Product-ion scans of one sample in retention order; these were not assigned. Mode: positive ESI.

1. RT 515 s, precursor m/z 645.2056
81.069  32.0
82.074  3.3
93.070  7.7
121.098  8.9
139.122  6.1
149.096  100.0
150.101  10.8
167.107  83.8
168.118  4.8
237.079  3.9
293.137  13.8
294.135  5.0
311.154  24.4
312.153  4.8
317.066  97.4
318.071  21.4
329.157  43.3
330.156  5.8
341.117  3.1
359.068  3.6
475.495  3.4

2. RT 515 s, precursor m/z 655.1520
117.031  1.3
145.028  3.2
177.055  100.0
178.058  10.7
195.062  1.5
317.067  16.6
318.070  1.8
321.098  7.8
322.102  2.0
339.110  10.7
340.114  1.6

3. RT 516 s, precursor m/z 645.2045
81.071  42.8
93.071  5.2
95.094  4.6
97.024  4.6
121.100  18.2
127.036  3.8
139.110  6.4
149.095  100.0
150.101  11.6
167.106  84.3
168.110  9.8
237.070  4.1
293.139  15.6
311.152  28.9
312.151  3.8
317.066  98.8
317.174  5.1
318.069  18.9
329.161  23.9
330.173  6.0

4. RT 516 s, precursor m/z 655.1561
127.041  1.2
145.027  3.7
177.055  100.0
178.058  10.4
195.061  1.5
317.067  14.5
318.073  2.0
321.097  5.6
322.100  1.6
339.108  10.5
340.108  1.7

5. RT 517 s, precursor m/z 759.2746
207.066  100.0
208.071  10.9
209.075  4.1
219.105  23.9
220.119  7.6
221.117  3.2
351.168  3.2
355.159  6.5
369.119  19.1
370.127  3.8
371.140  3.3
425.165  4.0

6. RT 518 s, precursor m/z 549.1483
71.049  5.1
81.035  5.1
85.030  4.3
97.026  9.0
109.029  8.1
127.039  12.9
145.047  4.8
207.072  4.1
215.092  18.5
216.091  4.8
317.064  100.0
318.069  28.5
319.080  4.3
423.076  5.7

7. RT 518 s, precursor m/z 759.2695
207.064  100.0
208.070  14.7
219.103  40.9
220.110  6.5
237.109  3.6
355.156  3.7
356.161  3.2
369.116  24.6
370.132  4.3
371.146  4.0
373.159  2.9
425.147  5.1

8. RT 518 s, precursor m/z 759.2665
175.038  5.3
207.066  100.0
207.173  2.5
208.068  11.1
219.103  26.2
225.076  5.2
237.108  3.4
325.111  2.6
333.115  2.3
355.156  5.5
369.119  19.2
425.154  5.5

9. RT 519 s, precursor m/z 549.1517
71.049  9.7
85.025  5.0
97.028  4.6
99.042  4.2
109.020  7.3
127.040  20.8
138.153  4.9
145.048  7.8
215.093  34.1
216.093  7.0
217.067  4.7
293.113  4.7
317.068  100.0
317.198  7.1
318.059  15.2
319.069  6.2
339.171  4.6

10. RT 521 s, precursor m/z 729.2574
137.057  4.2
207.066  100.0
208.069  9.4
219.106  22.0
220.091  4.3
249.123  3.8
341.153  5.0
342.206  3.9
351.103  5.0
355.124  4.7
369.119  17.1
370.110  6.8
425.151  4.8
427.134  3.7
549.279  4.5

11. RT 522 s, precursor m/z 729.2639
153.077  2.4
175.040  2.4
207.064  100.0
208.067  12.1
209.096  3.0
219.101  11.1
325.142  3.8
352.115  2.3
369.119  21.6
369.193  5.1
370.116  2.4
567.250  3.0

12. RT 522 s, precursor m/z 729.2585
177.058  3.1
177.105  2.3
207.066  100.0
208.069  13.7
209.070  2.9
219.106  11.1
220.115  5.9
225.078  5.5
321.096  2.1
325.157  3.9
341.135  2.2
351.098  2.7
352.110  2.4
369.116  20.4
369.180  6.7
370.107  3.1
425.160  2.9
426.166  2.9
546.322  2.7
637.021  2.5

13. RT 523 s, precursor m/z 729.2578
137.061  1.7
175.038  2.3
177.057  2.6
207.066  100.0
208.072  9.9
219.101  10.4
220.105  2.9
225.112  2.1
325.143  3.5
333.102  2.8
369.123  17.2
370.115  3.4
425.157  3.6
429.140  2.1

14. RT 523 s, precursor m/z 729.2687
207.065  100.0
207.164  1.8
208.069  14.6
219.104  9.3
220.106  2.1
221.106  1.7
225.076  4.3
325.139  3.2
351.100  4.0
352.167  1.7
355.119  2.8
361.103  2.0
369.116  17.5
370.136  4.7
385.113  2.3
425.159  3.9
585.899  1.7

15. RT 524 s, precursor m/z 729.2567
175.036  6.8
207.066  100.0
208.069  10.6
219.100  11.8
220.107  2.3
221.122  2.4
225.073  3.6
325.148  3.4
341.148  2.6
369.121  16.3
370.125  2.2
370.172  1.9
371.224  2.3
425.160  2.5
629.758  1.9

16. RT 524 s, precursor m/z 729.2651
203.097  2.6
207.066  100.0
208.076  8.4
209.064  2.2
219.102  11.0
220.095  7.3
220.132  3.0
221.105  2.1
225.074  3.7
225.104  2.4
325.147  2.1
341.113  1.9
351.112  2.8
369.118  17.9
370.130  3.9
385.124  3.5
417.302  2.5
425.151  2.5

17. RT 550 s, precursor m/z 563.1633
85.066  11.4
99.043  9.0
109.029  4.9
127.040  6.8
145.048  6.1
199.120  5.9
229.106  22.3
247.127  6.8
255.213  4.0
317.065  100.0
318.067  11.9
318.159  5.3
489.321  4.9

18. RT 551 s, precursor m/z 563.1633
81.032  5.8
85.060  11.0
109.026  3.8
127.039  8.3
145.050  4.1
229.108  18.9
247.113  3.7
317.068  100.0
318.068  17.7
318.126  3.6

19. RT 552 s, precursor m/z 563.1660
85.066  5.8
97.029  4.4
109.028  6.2
127.040  10.5
145.053  6.0
229.108  17.8
229.162  3.1
248.718  2.3
317.066  100.0
318.073  13.9
319.085  5.8
460.673  2.7

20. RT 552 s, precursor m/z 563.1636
81.032  4.0
85.075  9.4
97.032  4.7
109.026  4.0
127.039  16.8
145.051  3.2
229.111  29.7
230.108  3.6
247.124  3.4
317.066  100.0
318.071  21.9

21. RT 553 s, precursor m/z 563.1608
81.031  4.3
85.029  5.5
85.066  6.6
97.028  6.8
99.041  3.6
109.024  3.5
127.039  5.7
145.051  7.2
229.105  18.9
230.112  5.0
247.117  6.1
248.122  5.5
317.064  100.0
318.067  24.3
319.085  3.7
511.111  3.4

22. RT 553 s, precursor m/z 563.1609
69.035  2.5
85.065  7.4
97.034  5.1
117.065  2.7
127.040  5.9
145.051  4.6
229.105  15.4
229.138  10.2
230.108  3.1
247.119  3.0
317.065  100.0
318.068  19.3
319.054  2.9
319.212  3.1
545.177  2.6

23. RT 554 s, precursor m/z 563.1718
69.031  3.9
85.063  19.6
97.027  4.4
103.082  5.3
127.040  8.9
145.053  6.0
229.103  21.3
302.081  4.5
317.065  100.0
318.067  18.1
319.069  4.4

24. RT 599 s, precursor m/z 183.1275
67.054  10.5
69.067  12.7
79.053  16.5
81.070  100.0
95.086  72.1
105.070  4.9
109.063  6.1
109.099  8.2
137.132  25.1

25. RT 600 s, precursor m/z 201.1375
65.038  2.1
67.053  13.0
67.079  2.6
69.069  15.8
70.071  2.2
79.054  17.1
81.070  100.0
82.075  7.0
85.067  5.2
91.055  5.2
92.073  2.2
93.069  4.4
95.087  69.4
96.090  7.1
97.096  2.5
99.082  2.7
105.070  17.3
107.088  8.1
109.101  10.4
119.091  2.6
121.105  4.1
123.116  2.4
137.132  34.1
138.136  2.1
141.983  2.0
147.117  9.9
155.144  3.9
165.126  2.0

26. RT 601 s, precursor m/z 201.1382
67.054  13.3
69.070  18.0
71.055  2.5
72.088  1.8
79.054  11.3
81.070  100.0
82.074  5.6
83.085  1.8
85.065  3.8
91.054  3.6
93.073  2.6
95.086  63.2
96.089  4.7
99.081  5.9
105.071  11.3
107.086  4.5
109.103  8.8
110.103  4.6
121.099  5.1
123.115  2.4
133.102  2.7
135.113  2.7
137.131  28.8
147.119  6.8
155.146  7.2
161.135  2.4

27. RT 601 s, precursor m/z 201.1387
67.055  6.6
68.064  2.3
69.070  16.7
79.054  8.8
81.070  100.0
82.070  5.4
85.063  4.4
93.072  4.4
95.086  70.6
96.089  4.7
99.085  2.8
105.069  15.2
107.086  4.3
109.064  7.2
109.103  13.9
110.105  3.4
119.084  2.8
123.118  2.3
132.087  1.9
133.099  2.1
137.132  34.7
147.115  4.9
155.144  6.7
161.130  2.1
161.165  2.2

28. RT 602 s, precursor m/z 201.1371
65.047  2.6
67.053  8.1
69.069  15.7
79.055  14.9
81.070  100.0
82.079  3.4
85.064  6.4
93.069  4.9
95.086  50.0
96.088  2.7
99.080  4.6
105.071  8.9
107.085  2.9
109.102  10.7
110.104  2.8
119.087  6.0
120.095  2.4
121.099  2.8
123.116  3.0
137.132  17.7
138.134  7.7
147.116  5.1
155.148  2.9
171.159  2.4

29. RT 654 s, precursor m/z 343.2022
79.049  7.4
123.116  10.7
125.096  8.0
139.077  10.9
145.106  9.5
147.114  19.3
151.074  7.9
159.117  15.0
161.133  7.5
167.106  9.5
175.156  14.0
193.124  12.9
199.145  8.5
201.164  100.0
202.169  19.3
215.172  13.6
217.161  14.9
219.177  35.7
220.177  7.4
233.190  16.3
234.186  9.7
235.163  9.7
243.174  14.1
261.187  89.3
262.193  26.5
279.194  31.5
279.230  17.9
280.200  7.5

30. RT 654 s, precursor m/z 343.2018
81.069  7.9
105.071  6.7
107.086  9.8
123.117  11.4
139.076  10.8
145.102  9.8
147.118  10.2
159.116  17.8
161.129  6.8
165.114  8.9
167.111  7.5
173.137  7.2
175.148  8.2
191.182  7.2
195.126  7.7
199.147  12.0
201.120  7.9
201.165  89.6
202.167  22.9
215.180  12.5
217.159  12.8
219.175  28.9
233.185  10.8
243.173  17.3
244.173  6.6
261.184  100.0
262.192  24.6
279.195  26.4

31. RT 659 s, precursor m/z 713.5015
285.225  5.4
303.232  34.3
304.238  7.2
321.242  100.0
322.243  28.2
339.256  34.9
340.254  7.6

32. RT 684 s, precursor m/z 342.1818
85.065  100.0
86.065  7.6
93.070  10.2
97.031  5.7
101.026  6.2
105.070  6.0
107.089  7.1
109.027  10.6
117.069  6.4
119.083  12.8
121.065  7.6
125.028  13.6
135.082  13.9
139.114  5.8
145.062  10.2
147.040  7.1
151.112  30.6
163.074  47.1
163.105  7.6
164.080  8.4
181.087  12.1
183.063  12.6
191.074  6.6
219.159  7.2
229.120  11.5
247.137  29.2
265.146  13.0
266.144  10.9

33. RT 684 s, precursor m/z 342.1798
57.072  8.6
85.065  100.0
86.067  18.0
91.055  7.7
109.025  10.1
119.083  12.9
121.064  7.2
125.027  10.4
135.080  27.6
139.119  6.6
145.064  9.4
147.078  13.2
151.108  18.2
163.076  41.3
164.080  6.5
165.050  6.4
173.129  9.3
181.088  13.9
182.092  7.7
183.067  13.6
191.066  14.2
193.115  6.0
219.139  17.2
229.123  16.6
247.135  48.8
248.150  7.3
265.144  23.0
266.225  6.4

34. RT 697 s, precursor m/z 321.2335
69.068  14.1
81.070  53.6
93.070  20.8
95.087  26.1
97.101  15.9
105.070  50.8
107.084  30.0
109.103  21.5
119.086  100.0
121.064  29.3
121.105  16.2
133.101  60.4
135.082  58.4
135.115  21.2
145.105  16.9
147.119  39.7
149.132  33.3
159.115  58.3
160.121  13.5
161.133  37.9
173.134  13.5
175.113  17.2
177.128  45.3
178.129  17.0
187.149  19.5
211.152  16.1
257.224  27.7
303.233  17.6

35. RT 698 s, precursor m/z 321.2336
81.071  22.4
83.085  9.8
93.069  12.9
95.087  21.4
97.102  19.7
105.071  45.9
107.087  19.6
109.101  12.9
119.086  100.0
121.064  18.7
121.102  15.4
133.099  37.1
135.080  60.3
135.117  28.2
137.096  13.0
145.100  42.8
147.116  22.1
149.129  18.3
159.118  51.0
161.096  10.2
161.132  36.2
173.136  13.7
175.114  16.9
177.129  26.0
201.168  12.1
257.229  29.7
267.212  11.9
303.231  29.8

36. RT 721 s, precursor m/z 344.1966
85.064  100.0
105.073  12.8
109.098  6.7
119.100  9.7
121.064  18.2
137.128  22.7
147.083  12.5
148.088  7.0
149.060  51.9
165.092  15.3
165.129  16.8
167.068  5.8
175.073  8.4
175.130  6.4
189.087  7.9
193.077  5.3
221.153  5.5
231.141  10.1
249.153  17.1
267.166  5.8

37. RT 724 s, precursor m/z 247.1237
81.067  9.9
83.050  5.7
91.056  5.0
95.011  8.3
95.051  9.1
97.062  4.3
105.071  100.0
106.077  12.1
109.069  5.4
109.117  4.2
119.086  4.2
121.061  4.4
121.104  3.6
123.044  41.7
123.115  5.4
133.111  11.2
137.061  22.1
137.096  43.3
141.055  4.1
143.089  5.8
151.108  4.9
161.099  29.1
164.145  4.7
179.107  28.3
180.106  6.8
197.118  13.6

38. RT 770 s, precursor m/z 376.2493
103.957  5.4
125.072  11.2
126.082  10.5
165.140  5.4
191.139  5.8
208.139  10.0
209.131  44.1
210.123  14.1
218.128  17.9
275.176  13.5
276.175  7.1
292.204  80.7
293.189  83.2
294.194  18.8
302.186  100.0
303.190  28.5
358.250  34.8
359.253  12.4

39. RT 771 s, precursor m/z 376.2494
208.139  4.4
209.130  23.5
210.122  5.9
218.133  4.6
220.114  3.7
275.176  14.6
276.182  3.7
292.201  59.7
293.191  45.5
294.188  12.1
302.186  100.0
303.190  16.9
303.238  5.2
358.245  17.4
359.268  6.8

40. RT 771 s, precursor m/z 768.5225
376.259  100.0
377.263  22.0
377.386  2.7
378.264  4.1
383.703  2.1
393.284  58.2
394.288  25.4
395.285  5.5
555.682  2.7
611.011  2.5

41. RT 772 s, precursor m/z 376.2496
208.145  5.7
209.130  37.8
210.125  10.5
218.128  10.8
219.131  5.1
275.176  12.4
292.201  55.0
293.189  72.3
294.192  12.6
302.186  100.0
303.187  23.7
358.243  12.2
359.249  4.2

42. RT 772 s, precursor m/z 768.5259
376.261  100.0
376.405  2.0
377.263  19.7
378.268  3.0
378.315  1.6
393.288  72.1
394.284  17.3
395.279  2.5

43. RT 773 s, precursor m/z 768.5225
376.260  100.0
377.268  24.9
378.274  3.7
393.286  67.5
394.289  15.1
395.288  2.9
395.375  2.5
557.621  2.5

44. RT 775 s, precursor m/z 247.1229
79.053  7.8
81.070  14.1
91.053  6.5
93.069  7.4
95.013  100.0
96.016  11.6
105.069  12.4
107.086  15.0
109.101  68.5
110.102  7.9
117.070  6.9
119.084  8.3
121.062  8.3
131.085  24.2
133.101  16.0
143.084  8.9
145.102  9.6
151.113  9.9
158.107  7.9
159.079  17.2
161.095  15.0
173.133  20.1
183.117  7.7
186.104  6.8
189.090  7.4
201.129  9.4
229.123  93.0
230.126  17.9

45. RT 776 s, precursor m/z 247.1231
81.034  12.1
81.070  14.2
91.054  8.9
93.071  10.9
95.013  96.7
96.016  7.0
105.070  15.6
107.086  12.5
109.065  13.6
109.101  77.2
110.102  7.0
119.086  8.7
131.085  19.5
133.102  12.6
143.086  10.4
145.066  6.8
145.101  8.3
151.111  15.3
158.107  7.4
159.081  21.9
161.096  15.7
168.092  7.6
173.131  14.6
186.104  9.3
189.091  7.7
201.129  10.1
229.123  100.0
230.128  18.3

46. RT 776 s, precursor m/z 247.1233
67.054  5.0
81.033  9.0
81.069  9.8
91.055  11.4
93.070  6.9
95.013  62.3
95.050  6.2
105.069  13.2
107.087  8.1
109.065  7.7
109.101  59.2
119.086  5.5
131.085  16.3
133.100  15.7
143.086  7.7
145.062  7.8
145.099  9.4
147.043  5.9
151.114  11.8
158.112  5.4
159.082  12.9
159.110  6.2
161.095  17.6
173.134  11.8
189.090  7.5
201.128  13.4
229.124  100.0
230.126  13.5

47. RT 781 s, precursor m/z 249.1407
79.056  5.0
81.033  4.0
81.070  10.2
83.050  27.5
91.054  8.7
93.067  5.6
95.013  100.0
96.014  5.3
105.070  8.2
107.089  6.9
109.101  21.4
110.106  4.9
119.085  10.8
129.073  4.5
131.083  13.1
133.101  7.7
143.081  6.5
145.100  5.0
147.082  15.5
151.071  4.9
151.112  6.6
159.078  7.0
159.114  5.2
161.098  7.7
173.132  6.6
189.091  4.7
229.123  45.4
230.127  16.9

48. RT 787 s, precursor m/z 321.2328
69.069  12.3
81.070  29.3
93.071  12.2
95.086  39.4
97.099  22.3
105.070  39.9
107.087  15.9
109.101  18.8
119.085  100.0
121.064  21.4
121.101  15.4
123.119  8.9
133.101  29.9
135.081  60.4
135.114  19.6
145.103  17.9
147.117  25.2
149.133  24.5
159.116  52.7
161.094  9.6
161.131  26.2
173.130  12.5
175.113  11.7
177.126  34.0
187.148  12.7
257.227  21.2
275.235  9.2
303.232  18.2

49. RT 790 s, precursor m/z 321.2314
81.069  45.8
83.085  12.4
93.071  11.8
95.085  45.0
97.101  24.6
105.071  68.7
107.085  29.0
109.101  36.6
119.085  100.0
121.065  22.1
121.099  26.3
123.115  15.2
131.085  12.9
133.101  38.5
135.080  61.2
135.117  19.6
145.101  33.4
147.117  31.4
149.133  24.3
159.119  55.1
161.131  38.4
173.132  16.9
175.112  16.4
177.127  42.8
178.129  13.8
187.154  11.6
257.225  31.7
303.238  16.1

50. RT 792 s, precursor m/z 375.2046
67.052  56.9
83.050  61.4
95.050  100.0
113.059  15.3
119.060  20.1
119.082  18.3
137.139  20.9
163.064  24.2
171.886  15.6
173.126  16.8
177.119  15.6
192.150  23.3
193.154  26.5
201.127  48.1
209.170  18.0
227.174  19.8
232.135  22.4
264.157  14.7
269.185  18.9
279.196  16.5
287.233  17.7
292.200  30.4
293.178  21.8
302.177  36.3
302.973  14.5
315.199  43.9
316.204  15.3

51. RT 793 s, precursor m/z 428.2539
95.049  89.6
95.086  23.8
113.097  54.8
119.085  20.8
133.101  18.6
173.133  14.6
175.145  19.8
177.126  18.3
191.144  38.9
193.158  11.5
201.129  100.0
202.131  11.5
203.141  13.5
219.140  49.2
220.138  10.9
231.138  16.2
237.150  40.2
241.197  17.0
247.135  12.1
251.169  12.7
255.159  18.8
297.178  68.9
298.178  14.8
315.200  39.8
316.198  13.0
333.209  17.5
375.226  30.8
376.222  14.5

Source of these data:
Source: Eremophila bowmanii
Acquired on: micrOTOF-Q II
Preparation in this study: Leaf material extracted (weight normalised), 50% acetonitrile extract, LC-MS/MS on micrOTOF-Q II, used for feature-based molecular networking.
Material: leaf extract
Phylogenetic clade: h10
Setting: eremean
Project: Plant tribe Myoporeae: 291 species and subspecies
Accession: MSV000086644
